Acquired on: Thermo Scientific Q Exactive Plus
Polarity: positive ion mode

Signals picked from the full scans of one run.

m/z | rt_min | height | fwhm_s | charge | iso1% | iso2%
651.3224 | 9.54 | 9.1e5 | 6 | 1 | 36 | -
446.3114 | 9.54 | 6.6e5 | 4 | - | - | -
466.2798 | 9.56 | 9.1e5 | 4 | - | - | -
460.6052 | 9.56 | 6.4e5 | 4 | 3 | 79 | -
532.3144 | 9.57 | 1.4e6 | 8 | 2 | 53 | -
523.8013 | 9.57 | 5.4e5 | 7 | 2 | 44 | -
731.4584 | 9.59 | 3.4e6 | 4 | 2 | 73 | -
722.9452 | 9.59 | 1.2e6 | 3 | 2 | 73 | -
222.1855 | 9.59 | 6.7e5 | 4 | - | - | -
502.9946 | 9.59 | 6.1e5 | 3 | 3 | 84 | -
714.4318 | 9.59 | 5.8e5 | 3 | 2 | 74 | -
477.9595 | 9.61 | 2.7e6 | 6 | 3 | 62 | -
472.2840 | 9.61 | 2.7e6 | 5 | 3 | 71 | -
466.6087 | 9.61 | 1.7e6 | 6 | 3 | 76 | -
716.4350 | 9.61 | 1.7e6 | 7 | 2 | 70 | -
448.2234 | 9.61 | 1.1e6 | 3 | 1 | 28 | -
707.9219 | 9.61 | 6.1e5 | 6 | 2 | 59 | -
473.6193 | 9.63 | 1.3e6 | 8 | 3 | 68 | -
701.4109 | 9.63 | 5.7e5 | 8 | 2 | 65 | -
480.9557 | 9.64 | 8.1e5 | 4 | - | - | -
475.2806 | 9.64 | 5.7e5 | 4 | 3 | 68 | -
467.9437 | 9.64 | 5.3e5 | 6 | 3 | 61 | -
560.8377 | 9.65 | 2.3e6 | 4 | 2 | 53 | -
552.3241 | 9.65 | 1.3e6 | 4 | 2 | 50 | -
753.4712 | 9.67 | 2.1e6 | 4 | 2 | 74 | -
554.3277 | 9.67 | 1.4e6 | 7 | 2 | 54 | -
744.9580 | 9.67 | 8.4e5 | 4 | 2 | 71 | -
545.8140 | 9.67 | 5.2e5 | 5 | 2 | 51 | -
712.3747 | 9.68 | 4.8e6 | 5 | 1 | 36 | 9
695.3484 | 9.68 | 7.3e5 | 5 | 1 | 35 | -
129.0910 | 9.68 | 6.6e5 | 6 | - | - | -
83.0858 | 9.68 | 5.0e5 | 7 | - | - | -
486.9591 | 9.69 | 2.7e6 | 4 | 3 | 72 | -
492.6346 | 9.69 | 2.5e6 | 6 | 3 | 78 | -
481.2835 | 9.69 | 1.9e6 | 5 | 3 | 76 | -
738.4478 | 9.69 | 1.3e6 | 6 | 2 | 76 | -
682.3280 | 9.69 | 8.2e5 | 10 | 1 | 32 | -
482.6190 | 9.69 | 5.1e5 | 6 | 3 | 73 | -
488.2943 | 9.71 | 1.4e6 | 8 | 3 | 75 | -
495.6310 | 9.71 | 9.5e5 | 3 | - | - | -
489.9558 | 9.71 | 6.1e5 | 3 | 3 | 80 | -
476.9435 | 9.71 | 5.6e5 | 6 | 3 | 56 | -
775.4842 | 9.73 | 1.9e6 | 3 | 2 | 73 | -
343.1917 | 9.73 | 6.8e5 | 4 | 2 | 31 | -
766.9711 | 9.73 | 5.7e5 | 3 | 2 | 73 | -
582.8507 | 9.75 | 2.2e6 | 4 | 2 | 61 | -
574.3375 | 9.75 | 1.2e6 | 3 | 2 | 55 | -
501.6345 | 9.76 | 2.9e6 | 5 | 3 | 73 | -
507.3101 | 9.76 | 2.8e6 | 6 | 3 | 71 | -
495.9591 | 9.76 | 2.2e6 | 5 | 3 | 78 | -
291.1705 | 9.76 | 9.9e5 | 5 | 1 | 17 | -
576.3406 | 9.77 | 1.3e6 | 7 | 2 | 59 | -
760.4610 | 9.77 | 1.1e6 | 6 | 2 | 74 | -
309.0872 | 9.77 | 9.3e5 | 5 | 1 | 18 | -
497.2943 | 9.77 | 6.0e5 | 6 | 3 | 79 | -
567.8274 | 9.77 | 5.0e5 | 6 | 2 | 50 | -
502.9697 | 9.79 | 1.5e6 | 7 | 3 | 76 | -
448.2233 | 9.79 | 1.3e6 | 4 | 1 | 27 | -
510.3065 | 9.79 | 8.9e5 | 4 | - | - | -
504.6311 | 9.79 | 6.6e5 | 4 | 3 | 78 | -
797.4975 | 9.80 | 1.3e6 | 4 | 2 | 81 | -
739.3745 | 9.80 | 7.3e5 | 4 | 1 | 41 | -
491.6186 | 9.80 | 5.1e5 | 6 | 3 | 68 | -
726.3541 | 9.83 | 7.7e5 | 9 | 1 | 30 | 9
429.2571 | 9.83 | 5.4e5 | 4 | 2 | 39 | -
613.3769 | 9.84 | 4.3e6 | 4 | 2 | 60 | -
516.3097 | 9.84 | 2.8e6 | 4 | 3 | 72 | -
521.9853 | 9.84 | 2.7e6 | 6 | 3 | 74 | -
510.6347 | 9.84 | 2.0e6 | 5 | 3 | 79 | -
604.8635 | 9.84 | 1.7e6 | 4 | 2 | 59 | -
596.3502 | 9.84 | 9.9e5 | 4 | 2 | 55 | -
782.4741 | 9.84 | 6.2e5 | 7 | 2 | 85 | -
524.9814 | 9.85 | 9.0e5 | 3 | - | - | -
432.1864 | 9.85 | 6.1e5 | 4 | 1 | 20 | -
519.3065 | 9.85 | 5.9e5 | 3 | 3 | 88 | -
500.6189 | 9.85 | 5.4e5 | 6 | 3 | 67 | -
517.6449 | 9.87 | 1.6e6 | 7 | 3 | 67 | -
598.3535 | 9.87 | 1.1e6 | 7 | 2 | 63 | -
365.2047 | 9.87 | 9.7e5 | 5 | 2 | 40 | -
511.9695 | 9.87 | 5.9e5 | 6 | 3 | 82 | -
506.2937 | 9.87 | 5.7e5 | 6 | 3 | 70 | -
356.6913 | 9.87 | 5.5e5 | 5 | 2 | 33 | -
819.5105 | 9.88 | 1.1e6 | 4 | 2 | 79 | -
409.2308 | 9.88 | 5.2e5 | 5 | 2 | 39 | -
536.6606 | 9.91 | 2.8e6 | 6 | 3 | 75 | -
530.9851 | 9.91 | 2.8e6 | 5 | 3 | 71 | -
525.3098 | 9.91 | 2.0e6 | 5 | 3 | 70 | -
532.3201 | 9.91 | 1.6e6 | 7 | 3 | 74 | -
442.3164 | 9.91 | 1.2e6 | 4 | 1 | 28 | -
804.4869 | 9.91 | 6.2e5 | 6 | 2 | 99 | -
371.2582 | 9.91 | 6.1e5 | 4 | - | - | -
389.2687 | 9.91 | 5.4e5 | 4 | - | - | -
800.4270 | 9.92 | 4.0e6 | 4 | 1 | 39 | 12
635.3899 | 9.92 | 4.0e6 | 3 | 2 | 61 | -
626.8767 | 9.92 | 1.5e6 | 3 | 2 | 66 | -
429.6050 | 9.92 | 1.2e6 | 4 | 3 | 65 | -
618.3634 | 9.92 | 8.2e5 | 3 | 2 | 53 | -
539.6570 | 9.92 | 7.6e5 | 3 | - | - | -
526.6447 | 9.92 | 6.4e5 | 6 | 3 | 70 | -
364.1657 | 9.93 | 5.3e5 | 4 | - | - | -
550.0006 | 9.95 | 4.3e6 | 4 | 3 | 82 | -
841.5239 | 9.95 | 8.1e5 | 4 | 2 | 95 | -
293.1960 | 9.95 | 6.8e5 | 9 | 1 | 14 | -
451.2700 | 9.95 | 6.6e5 | 4 | 2 | 36 | -
770.3802 | 9.95 | 6.3e5 | 9 | 1 | 45 | 12
520.9690 | 9.95 | 5.0e5 | 6 | 3 | 90 | -
243.1109 | 9.96 | 1.6e6 | 3 | 2 | 27 | -
620.3666 | 9.96 | 1.1e6 | 7 | 2 | 65 | -
551.3361 | 9.97 | 2.7e6 | 5 | 3 | 78 | -
545.6604 | 9.97 | 2.5e6 | 4 | 3 | 72 | -
546.3535 | 9.97 | 2.0e6 | 3 | 1 | 34 | -
539.9854 | 9.97 | 1.8e6 | 6 | 3 | 79 | -
546.9953 | 9.99 | 1.5e6 | 6 | 3 | 80 | -
554.3325 | 9.99 | 7.7e5 | 3 | - | - | -
564.6762 | 10.00 | 4.2e6 | 4 | 3 | 85 | -
657.4028 | 10.00 | 2.7e6 | 4 | 2 | 66 | -
444.2802 | 10.00 | 2.5e6 | 4 | 3 | 70 | -
387.2176 | 10.00 | 1.5e6 | 5 | 2 | 41 | -
648.8898 | 10.00 | 1.0e6 | 4 | 2 | 65 | -
863.5366 | 10.00 | 9.6e5 | 3 | 2 | 90 | -
423.7590 | 10.00 | 9.1e5 | 3 | 2 | 36 | -
438.6048 | 10.00 | 8.7e5 | 4 | 3 | 51 | -
428.0158 | 10.00 | 7.6e5 | 3 | 2 | 50 | -
424.0098 | 10.00 | 7.1e5 | 3 | - | - | -
476.2125 | 10.00 | 6.8e5 | 4 | 1 | 24 | -
428.2669 | 10.00 | 6.8e5 | 4 | - | - | -
640.3762 | 10.00 | 6.2e5 | 4 | 2 | 49 | -
378.7044 | 10.00 | 6.1e5 | 5 | 2 | 39 | -
432.9293 | 10.00 | 5.7e5 | 4 | 3 | 41 | -
535.6443 | 10.00 | 5.5e5 | 5 | 3 | 73 | -
541.3197 | 10.00 | 5.2e5 | 6 | 3 | 84 | -
725.3501 | 10.01 | 8.8e5 | 3 | - | - | -
431.2438 | 10.03 | 3.6e6 | 5 | 2 | 45 | -
844.4529 | 10.03 | 2.7e6 | 4 | 1 | 44 | 12
422.7304 | 10.03 | 1.9e6 | 5 | 2 | 36 | -
414.2171 | 10.03 | 1.2e6 | 4 | 2 | 42 | -
244.1186 | 10.04 | 3.3e6 | 3 | 2 | 25 | -
566.0116 | 10.04 | 2.3e6 | 6 | 3 | 93 | -
560.3361 | 10.04 | 2.3e6 | 5 | 3 | 86 | -
554.6607 | 10.04 | 1.8e6 | 4 | 3 | 81 | -
235.6053 | 10.04 | 1.2e6 | 3 | 2 | 27 | -
642.3795 | 10.04 | 1.0e6 | 7 | 2 | 64 | -
487.2293 | 10.04 | 5.5e5 | 3 | - | - | -
561.6708 | 10.05 | 1.7e6 | 6 | 3 | 67 | -
451.7920 | 10.05 | 1.2e6 | 4 | 2 | 36 | -
452.0429 | 10.05 | 1.0e6 | 4 | - | - | -
447.5355 | 10.05 | 7.2e5 | 4 | - | - | -
569.0077 | 10.05 | 6.3e5 | 4 | - | - | -
447.7862 | 10.05 | 6.2e5 | 4 | - | - | -
473.2830 | 10.05 | 5.3e5 | 4 | 2 | 55 | -
579.3514 | 10.07 | 3.4e6 | 4 | 3 | 93 | -
537.3895 | 10.07 | 2.2e6 | 4 | 1 | 35 | -
439.0222 | 10.07 | 1.2e6 | 4 | 2 | 39 | -
439.2731 | 10.07 | 1.2e6 | 4 | - | - | -
434.7657 | 10.07 | 1.1e6 | 4 | 2 | 56 | -
443.2789 | 10.07 | 9.8e5 | 4 | 2 | 33 | -
435.0165 | 10.07 | 9.5e5 | 4 | 1 | 13 | -
443.5298 | 10.07 | 7.5e5 | 4 | 2 | 28 | -
814.4061 | 10.07 | 6.2e5 | 9 | 1 | 43 | -
555.9947 | 10.07 | 6.0e5 | 5 | 3 | 75 | -
885.5496 | 10.07 | 5.8e5 | 4 | 2 | 92 | -
458.9556 | 10.08 | 3.1e6 | 4 | 3 | 70 | -
679.4161 | 10.08 | 1.9e6 | 3 | 2 | 62 | -
367.2691 | 10.08 | 1.5e6 | 11 | 1 | 22 | -
442.3164 | 10.08 | 1.0e6 | 4 | 1 | 24 | -
453.2801 | 10.08 | 8.9e5 | 5 | 3 | 74 | -
670.9027 | 10.08 | 7.8e5 | 4 | 2 | 57 | -
447.6046 | 10.08 | 6.4e5 | 4 | 3 | 75 | -
353.2476 | 10.08 | 5.7e5 | 4 | - | - | -
384.2955 | 10.09 | 2.4e6 | 11 | 1 | 21 | -
580.6870 | 10.09 | 2.1e6 | 6 | 3 | 79 | -
569.3368 | 10.09 | 1.6e6 | 6 | 3 | 85 | -
575.0115 | 10.11 | 2.1e6 | 5 | 3 | 78 | -
583.6831 | 10.11 | 6.1e5 | 3 | - | - | -
605.3777 | 10.12 | 4.6e6 | 3 | 3 | 83 | -
599.7022 | 10.12 | 4.5e6 | 3 | 3 | 86 | -
462.7985 | 10.12 | 3.4e6 | 3 | 2 | 56 | -
594.0267 | 10.12 | 3.2e6 | 3 | 3 | 90 | -
463.0494 | 10.12 | 3.2e6 | 4 | - | - | -
444.7436 | 10.12 | 3.1e6 | 5 | 2 | 46 | -
409.2307 | 10.12 | 2.1e6 | 5 | 2 | 37 | -
450.0287 | 10.12 | 1.9e6 | 3 | 2 | 57 | -
445.7721 | 10.12 | 1.8e6 | 3 | 2 | 37 | -
450.2796 | 10.12 | 1.8e6 | 3 | - | - | -
454.2852 | 10.12 | 1.8e6 | 3 | 2 | 49 | -
446.0230 | 10.12 | 1.7e6 | 3 | - | - | -
454.5362 | 10.12 | 1.7e6 | 3 | - | - | -
576.3459 | 10.12 | 1.5e6 | 6 | 3 | 83 | -
458.5420 | 10.12 | 1.4e6 | 3 | 2 | 50 | -
888.4793 | 10.12 | 1.4e6 | 4 | 1 | 50 | 15
458.7928 | 10.12 | 1.4e6 | 3 | - | - | -
664.3925 | 10.12 | 8.2e5 | 6 | 2 | 69 | -
463.5507 | 10.12 | 7.7e5 | 3 | - | - | -
400.7174 | 10.12 | 7.5e5 | 6 | 2 | 53 | -
907.5628 | 10.12 | 6.4e5 | 3 | 2 | 72 | -
392.2040 | 10.12 | 5.3e5 | 6 | 2 | 39 | -
436.2304 | 10.13 | 1.5e6 | 5 | 2 | 48 | -
631.2759 | 10.13 | 1.4e6 | 4 | 1 | 33 | -
570.6706 | 10.13 | 5.2e5 | 6 | 3 | 89 | -
564.9946 | 10.13 | 5.2e5 | 4 | 3 | 74 | -
